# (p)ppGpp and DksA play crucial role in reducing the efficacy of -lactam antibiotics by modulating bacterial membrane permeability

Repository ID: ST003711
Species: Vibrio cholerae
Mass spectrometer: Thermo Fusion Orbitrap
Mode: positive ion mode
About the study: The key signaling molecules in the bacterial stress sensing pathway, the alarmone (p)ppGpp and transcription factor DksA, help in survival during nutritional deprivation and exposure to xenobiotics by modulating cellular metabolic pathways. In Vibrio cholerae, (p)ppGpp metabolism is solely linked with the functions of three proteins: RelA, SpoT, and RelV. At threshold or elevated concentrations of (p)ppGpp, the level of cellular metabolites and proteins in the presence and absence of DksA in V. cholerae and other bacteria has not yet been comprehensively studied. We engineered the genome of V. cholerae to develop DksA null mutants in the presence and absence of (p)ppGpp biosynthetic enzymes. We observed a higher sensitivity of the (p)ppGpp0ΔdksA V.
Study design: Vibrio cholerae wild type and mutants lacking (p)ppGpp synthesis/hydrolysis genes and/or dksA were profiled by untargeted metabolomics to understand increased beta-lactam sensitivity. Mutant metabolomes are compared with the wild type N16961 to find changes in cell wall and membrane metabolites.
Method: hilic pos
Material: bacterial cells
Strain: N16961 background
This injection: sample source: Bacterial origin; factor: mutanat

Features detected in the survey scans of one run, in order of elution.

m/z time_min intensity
331.340 2.49 1.3e4
452.608 2.49 1.3e4
466.585 2.49 1.2e4
248.781 2.49 1.2e4
174.973 2.49 1.1e4
544.511 2.49 7.7e3
542.514 2.49 6.8e3
181.083 2.49 6.7e3
171.096 2.49 6.2e3
617.197 2.49 5.7e3
458.905 2.52 5.6e4
262.758 2.52 5.3e4
260.761 2.52 4.8e4
460.903 2.52 4.5e4
444.929 2.52 3.9e4
437.998 2.52 3.6e4
382.823 2.52 3.2e4
398.797 2.52 3.1e4
430.898 2.52 3.0e4
137.061 2.52 3.0e4
380.825 2.52 3.0e4
322.867 2.52 2.7e4
592.794 2.52 2.5e4
264.755 2.52 2.4e4
470.579 2.52 2.3e4
396.799 2.52 2.3e4
432.895 2.52 2.3e4
324.864 2.52 2.2e4
484.556 2.52 1.9e4
642.866 2.52 1.8e4
486.553 2.52 1.8e4
439.995 2.52 1.7e4
400.794 2.52 1.7e4
462.900 2.52 1.6e4
333.022 2.52 1.6e4
594.791 2.52 1.5e4
676.965 2.52 1.5e4
640.869 2.52 1.5e4
532.685 2.52 1.5e4
312.037 2.52 1.5e4
384.820 2.52 1.4e4
530.688 2.52 1.4e4
608.768 2.52 1.4e4
158.013 2.52 1.3e4
326.862 2.52 1.3e4
546.662 2.52 1.1e4
446.926 2.52 1.1e4
649.967 2.52 1.1e4
846.442 2.52 1.1e4
175.029 2.52 1.0e4
606.771 2.52 8.9e3
364.852 2.52 8.5e3
538.060 2.52 8.1e3
454.605 2.52 8.1e3
175.023 2.52 7.8e3
159.113 2.52 6.3e3
99.081 2.52 5.8e3
242.284 2.55 3.1e4
505.037 2.55 1.8e4
647.969 2.55 1.3e4
297.085 2.55 1.2e4
340.163 2.55 1.0e4
499.338 2.55 9.8e3
610.765 2.55 9.2e3
293.175 2.55 9.0e3
702.975 2.55 9.0e3
658.993 2.55 8.8e3
151.097 2.55 7.5e3
183.113 2.55 7.3e3
118.123 2.55 6.1e3
269.211 2.55 5.6e3
175.999 2.58 7.6e4
170.092 2.58 6.3e4
181.028 2.58 5.1e4
340.991 2.58 3.8e4
244.264 2.58 3.6e4
222.977 2.58 3.4e4
312.326 2.58 3.1e4
137.066 2.58 2.9e4
272.186 2.58 2.8e4
276.069 2.58 1.8e4
284.331 2.58 1.6e4
181.010 2.58 1.0e4
137.107 2.58 9.1e3
160.025 2.58 8.7e3
364.827 2.58 8.2e3
136.038 2.58 8.1e3
306.869 2.61 7.8e4
477.006 2.61 7.5e4
140.002 2.61 5.0e4
308.866 2.61 3.9e4
461.032 2.61 3.3e4
137.028 2.61 3.3e4
232.936 2.61 3.1e4
558.039 2.61 2.3e4
137.029 2.61 2.2e4
290.895 2.61 2.2e4
137.025 2.61 2.1e4
234.917 2.61 2.1e4
137.064 2.61 1.7e4
404.143 2.61 1.6e4
258.170 2.61 1.4e4
111.055 2.61 1.4e4
624.871 2.61 1.2e4
516.840 2.61 1.1e4
225.196 2.61 1.1e4
518.838 2.61 1.1e4
146.027 2.61 1.1e4
564.338 2.61 1.0e4
175.031 2.61 1.0e4
758.222 2.61 1.0e4
505.183 2.61 1.0e4
381.217 2.61 8.9e3
174.975 2.61 8.5e3
136.948 2.61 7.7e3
100.076 2.61 6.7e3
484.130 2.61 6.6e3
136.621 2.64 2.8e4
137.473 2.64 2.8e4
94.065 2.64 2.5e4
500.104 2.64 2.2e4
137.141 2.64 2.2e4
342.989 2.64 1.6e4
320.989 2.64 1.4e4
172.153 2.64 7.9e3
174.388 2.64 7.8e3
134.064 2.64 7.3e3
280.163 2.64 5.4e3
191.049 2.67 3.4e4
348.091 2.67 2.5e4
166.951 2.67 1.7e4
114.066 2.67 1.5e4
422.024 2.67 1.4e4
329.005 2.67 9.3e3
250.130 2.67 8.7e3
264.253 2.67 6.9e3
325.102 2.67 6.3e3
601.035 2.67 6.3e3
331.125 2.70 3.6e4
227.103 2.70 2.9e4
427.088 2.70 2.7e4
580.760 2.70 1.1e4
416.921 2.70 9.0e3
174.160 2.70 7.7e3
366.979 2.70 7.7e3
359.983 2.70 7.2e3
124.087 2.70 5.9e3
323.299 2.70 5.9e3
327.094 2.73 2.5e4
370.174 2.73 1.8e4
394.921 2.73 1.3e4
468.272 2.73 1.3e4
414.924 2.73 1.2e4
402.021 2.73 1.1e4
422.349 2.73 1.1e4
434.893 2.73 6.5e3
439.001 2.73 6.1e3
350.174 2.73 5.8e3
477.951 2.73 5.8e3
548.659 2.73 5.5e3
223.108 2.76 2.3e4
470.579 2.76 2.3e4
468.582 2.76 2.2e4
164.057 2.76 1.7e4
475.954 2.76 1.3e4
365.050 2.76 9.7e3
506.828 2.76 9.3e3
488.551 2.76 8.9e3
402.938 2.76 8.1e3
427.292 2.76 7.6e3
107.070 2.76 6.6e3
417.271 2.76 6.2e3
311.146 2.79 5.1e4
403.255 2.79 1.7e4
204.028 2.79 1.6e4
442.257 2.79 1.4e4
340.686 2.79 1.0e4
454.605 2.79 8.7e3
246.206 2.81 5.0e4
336.691 2.81 4.7e4
275.075 2.81 4.1e4
253.093 2.81 3.2e4
334.693 2.81 3.2e4
338.688 2.81 3.0e4
320.717 2.81 2.9e4
246.784 2.81 2.4e4
410.623 2.81 2.4e4
318.720 2.81 2.0e4
394.649 2.81 2.0e4
322.714 2.81 1.9e4
396.647 2.81 1.8e4
412.621 2.81 1.7e4
819.711 2.81 1.5e4
364.982 2.81 1.4e4
838.643 2.81 1.4e4
840.640 2.81 1.2e4
836.646 2.81 1.2e4
798.782 2.81 1.1e4
398.644 2.81 9.6e3
137.107 2.81 9.3e3
